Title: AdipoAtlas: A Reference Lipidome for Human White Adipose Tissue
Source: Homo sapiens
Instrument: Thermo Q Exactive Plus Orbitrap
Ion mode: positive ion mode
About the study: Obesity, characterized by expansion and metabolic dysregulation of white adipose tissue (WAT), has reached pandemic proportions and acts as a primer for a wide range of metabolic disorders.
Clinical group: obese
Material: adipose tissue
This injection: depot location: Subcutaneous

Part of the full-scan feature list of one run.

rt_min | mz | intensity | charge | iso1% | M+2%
10.41 | 176.023 | 3.5e5 | - | - | -
10.44 | 211.013 | 9.7e5 | - | - | -
10.48 | 484.304 | 2.1e5 | - | - | -
10.49 | 158.973 | 7.6e5 | - | - | -
10.52 | 210.059 | 8.1e5 | - | - | -
10.53 | 162.969 | 4.1e5 | - | - | -
10.53 | 503.294 | 2.2e5 | - | - | -
10.59 | 228.069 | 4.1e5 | - | - | -
10.59 | 158.973 | 7.4e5 | - | - | -
10.59 | 660.417 | 2.2e5 | 2 | 80 | -
10.60 | 622.365 | 4.4e5 | 1 | 39 | 9
10.64 | 672.911 | 4.2e5 | - | - | -
10.65 | 223.097 | 2.5e5 | - | - | -
10.67 | 362.210 | 4.4e5 | 2 | 41 | -
10.69 | 165.051 | 2.3e6 | - | - | -
10.69 | 672.409 | 6.7e5 | - | - | -
10.71 | 454.284 | 2.0e5 | - | - | -
10.72 | 717.438 | 2.2e5 | 1 | 15 | -
10.72 | 218.139 | 9.9e5 | 1 | 13 | -
10.73 | 483.635 | 6.0e5 | 1 | 13 | -
10.74 | 221.158 | 4.6e5 | 1 | 11 | -
10.75 | 214.095 | 3.5e5 | - | - | -
10.76 | 165.051 | 2.2e6 | - | - | -
10.76 | 483.969 | 4.7e5 | 1 | 7 | -
10.79 | 158.973 | 6.9e5 | - | - | -
10.79 | 716.435 | 6.2e5 | 2 | 80 | -
10.79 | 274.975 | 2.1e5 | - | - | -
10.79 | 200.997 | 2.5e6 | - | - | -
10.80 | 167.049 | 3.9e5 | - | - | -
10.80 | 348.238 | 2.5e5 | 1 | 16 | -
10.86 | 158.973 | 7.0e5 | - | - | -
10.86 | 233.915 | 6.4e5 | - | - | -
10.89 | 258.170 | 4.7e5 | 1 | 18 | -
10.89 | 167.049 | 3.7e5 | - | - | -
10.97 | 211.013 | 1.2e6 | - | - | -
10.98 | 200.997 | 2.4e6 | - | - | -
10.98 | 694.422 | 5.2e5 | - | - | -
10.99 | 160.023 | 2.6e5 | - | - | -
11.00 | 342.212 | 4.3e5 | 2 | 28 | -
11.02 | 158.973 | 7.9e5 | - | - | -
11.02 | 233.112 | 2.0e5 | - | - | -
11.04 | 162.969 | 3.8e5 | - | - | -
11.04 | 217.130 | 2.2e5 | - | - | -
11.06 | 384.223 | 4.9e5 | 2 | 41 | -
11.06 | 229.155 | 4.1e5 | 1 | 9 | -
11.08 | 468.960 | 2.3e5 | 3 | 87 | -
11.10 | 162.969 | 3.3e5 | - | - | -
11.11 | 498.310 | 6.0e5 | 3 | 81 | -
11.11 | 738.448 | 4.8e5 | 2 | 68 | -
11.11 | 694.924 | 3.6e5 | - | - | -
11.11 | 165.051 | 2.5e6 | - | - | -
11.11 | 210.059 | 8.2e5 | - | - | -
11.11 | 297.991 | 3.6e5 | - | - | -
11.13 | 200.997 | 2.4e6 | - | - | -
11.13 | 211.013 | 1.3e6 | - | - | -
11.16 | 498.979 | 2.4e5 | - | - | -
11.17 | 194.118 | 7.7e5 | - | - | -
11.20 | 165.051 | 2.2e6 | - | - | -
11.21 | 194.118 | 1.6e6 | - | - | -
11.22 | 200.997 | 2.4e6 | - | - | -
11.25 | 513.655 | 2.0e5 | - | - | -
11.26 | 207.142 | 9.8e5 | - | - | -
11.26 | 256.965 | 2.3e5 | - | - | -
11.27 | 194.118 | 2.3e6 | 1 | 12 | -
11.28 | 210.059 | 8.6e5 | - | - | -
11.28 | 760.461 | 2.2e5 | 1 | 40 | -
11.29 | 165.051 | 2.6e6 | - | - | -
11.29 | 200.023 | 2.3e5 | - | - | -
11.30 | 162.969 | 3.7e5 | - | - | -
11.31 | 165.051 | 2.6e6 | - | - | -
11.31 | 716.435 | 3.6e5 | - | - | -
11.32 | 525.307 | 2.6e5 | - | - | -
11.35 | 167.049 | 4.2e5 | - | - | -
11.36 | 183.062 | 4.3e5 | - | - | -
11.36 | 716.937 | 2.6e5 | 1 | 21 | -
11.37 | 334.223 | 7.2e5 | 1 | 15 | -
11.38 | 364.225 | 4.6e5 | 2 | 39 | -
11.38 | 315.964 | 2.5e5 | - | - | -
11.39 | 211.013 | 1.4e6 | - | - | -
11.39 | 527.996 | 2.8e5 | - | - | -
11.40 | 200.997 | 2.5e6 | - | - | -
11.40 | 483.635 | 3.2e5 | 3 | 71 | -
11.40 | 218.975 | 2.2e5 | - | - | -
11.41 | 162.969 | 3.2e5 | - | - | -
11.42 | 235.913 | 6.2e5 | - | - | -
11.43 | 513.320 | 3.8e5 | - | - | -
11.43 | 166.052 | 3.6e5 | - | - | -
11.44 | 214.095 | 3.5e5 | - | - | -
11.44 | 527.661 | 3.2e5 | - | - | -
11.45 | 211.013 | 1.4e6 | - | - | -
11.45 | 760.963 | 2.2e5 | - | - | -
11.47 | 193.002 | 2.8e5 | - | - | -
11.47 | 547.320 | 2.2e5 | - | - | -
11.49 | 406.236 | 3.9e5 | 2 | 42 | -
11.49 | 210.028 | 3.0e5 | - | - | -
11.49 | 512.986 | 5.2e5 | - | - | -
11.49 | 214.096 | 4.0e5 | - | - | -
11.50 | 165.051 | 2.4e6 | - | - | -
11.50 | 210.059 | 7.6e5 | - | - | -
11.52 | 233.915 | 6.7e5 | - | - | -
11.54 | 228.069 | 4.5e5 | - | - | -
11.55 | 415.241 | 2.4e5 | 2 | 40 | -
11.58 | 159.030 | 3.9e5 | - | - | -
11.63 | 214.095 | 4.8e5 | - | - | -
11.68 | 215.090 | 3.9e5 | - | - | -
11.72 | 223.097 | 3.5e5 | - | - | -
11.74 | 228.069 | 4.3e5 | - | - | -
11.77 | 165.114 | 3.8e5 | - | - | -
11.79 | 201.976 | 3.1e5 | - | - | -
11.80 | 184.003 | 3.8e5 | - | - | -
11.81 | 217.050 | 6.4e5 | 1 | 8 | -
11.83 | 176.023 | 1.1e6 | 1 | 5 | -
11.85 | 183.062 | 1.6e6 | 1 | 8 | -
11.85 | 223.097 | 5.5e5 | - | - | -
11.85 | 202.014 | 3.6e5 | - | - | -
11.85 | 235.012 | 2.9e5 | - | - | -
11.85 | 184.062 | 2.4e5 | - | - | -
11.86 | 175.985 | 2.2e6 | - | - | -
11.94 | 276.196 | 2.4e5 | - | - | -
11.99 | 214.095 | 4.4e5 | - | - | -
12.00 | 180.124 | 1.0e6 | - | - | -
12.00 | 218.140 | 3.4e5 | - | - | -
12.00 | 247.130 | 2.1e5 | - | - | -
12.01 | 195.124 | 2.0e5 | - | - | -
12.01 | 222.135 | 2.0e5 | - | - | -
12.03 | 158.154 | 1.4e6 | - | - | -
12.03 | 171.149 | 6.7e5 | - | - | -
12.03 | 223.097 | 6.1e5 | - | - | -
12.05 | 214.084 | 4.4e5 | - | - | -
12.06 | 276.196 | 2.4e5 | - | - | -
12.13 | 223.097 | 5.4e5 | - | - | -
12.16 | 214.095 | 3.8e5 | - | - | -
12.22 | 276.196 | 2.3e5 | - | - | -
12.26 | 276.196 | 2.0e5 | - | - | -
12.27 | 223.097 | 6.0e5 | - | - | -
12.29 | 193.145 | 2.0e5 | - | - | -
12.29 | 214.108 | 1.9e5 | - | - | -
12.31 | 214.084 | 4.7e5 | - | - | -
12.32 | 214.086 | 5.0e5 | - | - | -
12.32 | 276.196 | 2.3e5 | - | - | -
12.35 | 167.129 | 1.8e6 | 1 | 8 | -
12.35 | 194.140 | 1.2e6 | - | - | -
12.35 | 152.118 | 8.7e5 | 1 | 9 | 5
12.35 | 169.145 | 5.3e5 | - | - | -
12.35 | 181.145 | 4.7e5 | - | - | -
12.35 | 154.134 | 3.5e5 | - | - | -
12.36 | 155.129 | 8.8e5 | 1 | 9 | -
12.42 | 152.101 | 3.5e5 | - | - | -
12.43 | 167.093 | 9.6e5 | - | - | -
12.43 | 214.095 | 4.2e5 | - | - | -
12.43 | 233.115 | 2.3e5 | - | - | -
12.43 | 209.103 | 2.1e5 | - | - | -
12.49 | 186.113 | 3.5e5 | - | - | -
12.50 | 244.131 | 2.8e5 | - | - | -
12.55 | 274.178 | 2.0e5 | - | - | -
12.57 | 276.196 | 2.6e5 | - | - | -
12.58 | 214.085 | 4.4e5 | - | - | -
12.61 | 187.098 | 2.1e5 | - | - | -
12.63 | 223.097 | 6.1e5 | - | - | -
12.66 | 158.154 | 1.6e6 | - | - | -
12.66 | 276.196 | 2.4e5 | - | - | -
12.69 | 159.970 | 2.5e6 | - | - | -
12.70 | 164.082 | 2.1e5 | - | - | -
12.77 | 276.196 | 2.5e5 | - | - | -
12.80 | 166.134 | 2.7e5 | - | - | -
12.80 | 222.172 | 2.2e5 | - | - | -
12.80 | 170.093 | 2.0e5 | - | - | -
12.84 | 276.196 | 2.6e5 | - | - | -
12.86 | 214.095 | 4.1e5 | - | - | -
12.88 | 171.102 | 2.0e5 | - | - | -
12.90 | 214.084 | 4.6e5 | - | - | -
12.92 | 208.156 | 5.2e5 | - | - | -
12.93 | 210.058 | 1.0e6 | - | - | -
12.93 | 224.114 | 2.2e5 | - | - | -
12.93 | 247.130 | 2.0e5 | - | - | -
12.94 | 218.140 | 4.9e5 | - | - | -
12.94 | 208.119 | 4.8e5 | - | - | -
12.94 | 183.124 | 4.1e5 | - | - | -
12.94 | 258.146 | 4.1e5 | - | - | -
12.94 | 194.104 | 3.4e5 | - | - | -
12.95 | 246.146 | 2.2e5 | - | - | -
12.96 | 162.103 | 3.0e5 | - | - | -
12.96 | 173.082 | 2.3e5 | - | - | -
12.97 | 276.196 | 2.6e5 | - | - | -
13.01 | 165.077 | 8.8e5 | - | - | -
13.01 | 214.096 | 3.2e5 | - | - | -
13.03 | 155.093 | 2.9e5 | - | - | -
13.03 | 218.104 | 2.4e5 | - | - | -
13.08 | 276.196 | 2.1e5 | - | - | -
13.09 | 187.098 | 2.4e5 | - | - | -
13.12 | 276.196 | 2.2e5 | - | - | -
13.16 | 221.151 | 4.1e5 | - | - | -
13.16 | 220.156 | 3.9e5 | - | - | -
13.16 | 196.156 | 3.7e5 | - | - | -
13.16 | 235.167 | 3.1e5 | - | - | -
13.17 | 195.088 | 2.0e5 | - | - | -
13.21 | 190.109 | 2.4e6 | 1 | 8 | -
13.21 | 178.109 | 2.4e6 | - | - | -
13.21 | 192.124 | 2.3e6 | 1 | 11 | -
13.21 | 176.093 | 1.8e6 | - | - | -
13.21 | 204.125 | 1.2e6 | - | - | -
13.21 | 231.135 | 1.0e6 | - | - | -
13.21 | 219.135 | 8.9e5 | - | - | -
13.21 | 233.151 | 6.8e5 | - | - | -
13.21 | 206.104 | 5.9e5 | - | - | -
13.21 | 183.088 | 5.1e5 | - | - | -
13.21 | 215.104 | 5.0e5 | 1 | 10 | -
13.21 | 243.135 | 4.6e5 | - | - | -
13.21 | 203.104 | 4.5e5 | - | - | -
13.21 | 164.118 | 4.2e5 | - | - | -
13.21 | 256.131 | 4.1e5 | - | - | -
13.21 | 220.119 | 3.8e5 | - | - | -
13.21 | 153.077 | 3.7e5 | - | - | -
13.21 | 166.109 | 3.5e5 | - | - | -
13.21 | 270.146 | 3.3e5 | - | - | -
13.21 | 154.117 | 3.3e5 | - | - | -
13.21 | 166.117 | 3.3e5 | - | - | -
13.21 | 272.162 | 3.1e5 | - | - | -
13.21 | 192.088 | 3.1e5 | - | - | -
13.21 | 242.115 | 2.7e5 | - | - | -
13.21 | 227.104 | 2.7e5 | - | - | -
13.21 | 184.108 | 2.6e5 | - | - | -
13.21 | 162.078 | 2.6e5 | - | - | -
13.21 | 187.098 | 2.4e5 | - | - | -
13.21 | 268.131 | 2.4e5 | - | - | -
13.21 | 249.146 | 2.4e5 | - | - | -
13.21 | 185.103 | 2.1e5 | - | - | -
13.21 | 297.157 | 2.1e5 | - | - | -
13.21 | 259.167 | 2.0e5 | - | - | -
13.22 | 276.196 | 2.1e5 | - | - | -
13.24 | 212.074 | 2.4e6 | - | - | -
13.30 | 175.098 | 9.1e5 | - | - | -
13.30 | 156.077 | 3.9e5 | - | - | -
13.30 | 187.098 | 2.5e5 | - | - | -
13.30 | 177.077 | 2.4e5 | - | - | -
13.31 | 158.093 | 4.5e5 | - | - | -
13.32 | 203.129 | 2.2e5 | - | - | -
13.37 | 223.097 | 5.4e5 | - | - | -
13.39 | 202.109 | 1.0e6 | - | - | -
13.39 | 179.093 | 9.6e5 | - | - | -
13.39 | 154.098 | 7.7e5 | - | - | -
13.39 | 188.093 | 7.5e5 | - | - | -
13.39 | 229.120 | 6.8e5 | - | - | -
13.39 | 152.082 | 5.3e5 | - | - | -
13.39 | 216.124 | 5.2e5 | - | - | -
13.39 | 189.114 | 4.6e5 | - | - | -
13.39 | 205.120 | 4.1e5 | - | - | -
13.39 | 193.109 | 3.7e5 | - | - | -
13.39 | 200.093 | 3.4e5 | - | - | -
13.39 | 214.108 | 2.6e5 | - | - | -
13.39 | 241.120 | 2.5e5 | - | - | -
13.39 | 173.082 | 2.5e5 | - | - | -
13.39 | 182.093 | 2.3e5 | - | - | -
13.39 | 174.078 | 2.1e5 | - | - | -
13.39 | 228.125 | 2.1e5 | - | - | -
13.41 | 158.154 | 1.5e6 | - | - | -
13.41 | 214.085 | 3.8e5 | - | - | -
13.42 | 276.196 | 2.6e5 | - | - | -
13.44 | 217.120 | 1.1e6 | - | - | -
13.44 | 206.140 | 1.0e6 | - | - | -
13.44 | 181.108 | 6.9e5 | - | - | -
13.44 | 169.108 | 6.4e5 | - | - | -
13.44 | 191.129 | 4.4e5 | - | - | -
13.44 | 150.103 | 4.3e5 | - | - | -
13.44 | 245.151 | 4.2e5 | - | - | -
13.44 | 247.167 | 3.1e5 | - | - | -
13.44 | 156.113 | 3.1e5 | - | - | -
13.44 | 222.135 | 2.8e5 | - | - | -
13.44 | 197.103 | 2.7e5 | - | - | -
13.44 | 210.135 | 2.6e5 | - | - | -
13.44 | 171.124 | 2.0e5 | - | - | -
13.44 | 182.140 | 2.0e5 | - | - | -
13.47 | 214.095 | 3.9e5 | - | - | -
13.48 | 187.098 | 2.2e5 | - | - | -
13.49 | 168.113 | 2.9e5 | - | - | -
13.50 | 177.114 | 1.4e6 | - | - | -
13.50 | 161.082 | 1.1e6 | 1 | 10 | -
13.50 | 179.129 | 1.1e6 | - | - | -
13.50 | 152.101 | 4.4e5 | - | - | -
13.50 | 214.095 | 4.0e5 | - | - | -
13.50 | 166.098 | 3.6e5 | - | - | -
13.50 | 193.145 | 3.3e5 | - | - | -
13.50 | 260.162 | 3.1e5 | - | - | -
13.50 | 214.108 | 2.5e5 | - | - | -
13.50 | 197.140 | 2.1e5 | - | - | -
13.51 | 191.093 | 2.0e5 | - | - | -
13.53 | 214.084 | 3.9e5 | - | - | -
13.56 | 214.084 | 4.0e5 | - | - | -
13.57 | 214.095 | 4.2e5 | - | - | -
13.60 | 187.098 | 2.1e5 | - | - | -
13.63 | 276.196 | 2.4e5 | - | - | -
13.65 | 164.093 | 6.3e5 | - | - | -
13.65 | 164.101 | 3.0e5 | - | - | -
13.65 | 214.108 | 2.0e5 | - | - | -
13.66 | 223.097 | 5.5e5 | - | - | -
13.66 | 170.027 | 2.8e5 | - | - | -
13.67 | 177.055 | 1.1e6 | - | - | -
13.74 | 214.095 | 3.5e5 | - | - | -
13.78 | 176.023 | 6.4e5 | - | - | -
13.78 | 214.084 | 5.1e5 | - | - | -
13.79 | 223.097 | 5.2e5 | - | - | -
13.79 | 177.981 | 1.1e6 | - | - | -
13.82 | 165.114 | 2.0e6 | - | - | -
13.82 | 256.131 | 3.0e5 | - | - | -
13.82 | 152.101 | 2.9e5 | - | - | -
13.82 | 221.151 | 2.4e5 | - | - | -
13.84 | 176.023 | 7.5e5 | - | - | -
13.85 | 223.097 | 5.0e5 | - | - | -
13.86 | 206.140 | 5.0e5 | - | - | -
13.86 | 193.145 | 2.1e5 | - | - | -
13.94 | 214.084 | 5.6e5 | - | - | -
13.97 | 176.023 | 9.5e5 | - | - | -
13.97 | 215.096 | 2.3e5 | - | - | -
13.98 | 153.114 | 2.2e6 | - | - | -
13.98 | 199.039 | 2.4e6 | - | - | -
13.98 | 183.062 | 1.7e6 | - | - | -
14.01 | 152.101 | 2.4e5 | - | - | -
14.02 | 153.114 | 2.6e6 | - | - | -
14.02 | 206.140 | 5.7e5 | - | - | -
14.03 | 214.085 | 4.5e5 | - | - | -
14.05 | 183.062 | 1.7e6 | - | - | -
14.06 | 158.154 | 1.4e6 | - | - | -
14.08 | 199.039 | 2.5e6 | - | - | -
14.08 | 164.967 | 5.4e5 | - | - | -
14.10 | 153.114 | 2.0e6 | - | - | -
14.10 | 214.084 | 5.5e5 | - | - | -
14.11 | 176.023 | 1.1e6 | - | - | -
14.11 | 218.010 | 2.8e5 | - | - | -
14.11 | 276.196 | 2.7e5 | - | - | -
14.14 | 162.969 | 1.2e6 | - | - | -
14.16 | 218.010 | 2.2e5 | - | - | -
14.16 | 201.002 | 2.0e5 | - | - | -
14.17 | 183.062 | 1.9e6 | - | - | -
14.17 | 161.968 | 1.0e6 | - | - | -
14.17 | 210.058 | 9.7e5 | - | - | -
14.17 | 199.039 | 2.6e6 | - | - | -
14.17 | 158.154 | 1.5e6 | - | - | -
14.17 | 177.055 | 1.0e6 | - | - | -
14.17 | 235.913 | 2.1e5 | - | - | -
14.19 | 165.114 | 1.6e6 | - | - | -
14.21 | 214.095 | 4.5e5 | - | - | -
14.21 | 218.010 | 3.0e5 | - | - | -
14.22 | 233.915 | 2.5e5 | - | - | -
14.24 | 153.114 | 2.6e6 | 1 | 10 | -
14.24 | 163.098 | 2.2e6 | - | - | -
14.24 | 165.114 | 1.9e6 | - | - | -
14.24 | 192.124 | 1.4e6 | - | - | -
14.24 | 178.109 | 1.3e6 | - | - | -
14.24 | 190.109 | 1.3e6 | - | - | -
14.24 | 210.058 | 9.8e5 | - | - | -
14.24 | 167.129 | 9.3e5 | 1 | 10 | -
14.24 | 177.114 | 8.2e5 | - | - | -
14.24 | 204.125 | 7.3e5 | - | - | -
14.24 | 179.129 | 6.9e5 | - | - | -
14.24 | 194.140 | 6.9e5 | 1 | 11 | -
14.24 | 217.120 | 6.0e5 | - | - | -
14.24 | 231.135 | 5.9e5 | - | - | -
14.24 | 206.140 | 5.8e5 | - | - | -
14.24 | 202.109 | 5.5e5 | 1 | 10 | -
14.24 | 161.082 | 5.4e5 | - | - | -
14.24 | 219.135 | 5.2e5 | 1 | 14 | -
14.24 | 233.151 | 4.4e5 | - | - | -
14.24 | 155.129 | 4.4e5 | - | - | -
14.24 | 229.120 | 4.4e5 | - | - | -
14.24 | 188.093 | 4.2e5 | - | - | -
14.24 | 191.129 | 3.9e5 | - | - | -
14.24 | 208.156 | 3.5e5 | - | - | -
14.24 | 243.135 | 3.1e5 | - | - | -
14.24 | 220.156 | 2.9e5 | - | - | -
14.24 | 216.125 | 2.8e5 | - | - | -
14.24 | 189.114 | 2.8e5 | - | - | -
14.24 | 150.103 | 2.5e5 | - | - | -
14.24 | 166.109 | 2.5e5 | - | - | -
14.24 | 155.093 | 2.2e5 | - | - | -
14.24 | 221.151 | 2.1e5 | - | - | -
14.24 | 156.077 | 2.0e5 | - | - | -
14.24 | 215.035 | 2.0e5 | - | - | -
14.24 | 166.098 | 1.9e5 | - | - | -
14.26 | 198.997 | 2.2e5 | - | - | -
14.27 | 177.981 | 2.0e6 | - | - | -
14.27 | 162.969 | 1.4e6 | - | - | -
14.27 | 176.023 | 1.1e6 | - | - | -
14.29 | 153.114 | 1.3e6 | - | - | -
14.31 | 162.969 | 1.2e6 | - | - | -
14.34 | 214.084 | 4.7e5 | - | - | -
14.36 | 199.039 | 2.8e6 | - | - | -
14.36 | 203.996 | 1.2e6 | - | - | -
14.38 | 214.085 | 5.4e5 | - | - | -
14.38 | 214.095 | 4.2e5 | - | - | -
14.39 | 214.084 | 5.3e5 | - | - | -
14.39 | 202.109 | 4.2e5 | - | - | -
14.40 | 199.039 | 2.7e6 | - | - | -
14.40 | 153.114 | 1.5e6 | - | - | -
14.40 | 165.114 | 1.3e6 | - | - | -
14.42 | 162.969 | 1.4e6 | - | - | -
14.43 | 176.023 | 1.0e6 | 1 | 6 | -
14.43 | 198.997 | 2.6e5 | - | - | -
14.43 | 176.983 | 7.5e5 | - | - | -
14.46 | 178.109 | 1.2e6 | - | - | -
14.46 | 258.146 | 2.2e5 | - | - | -
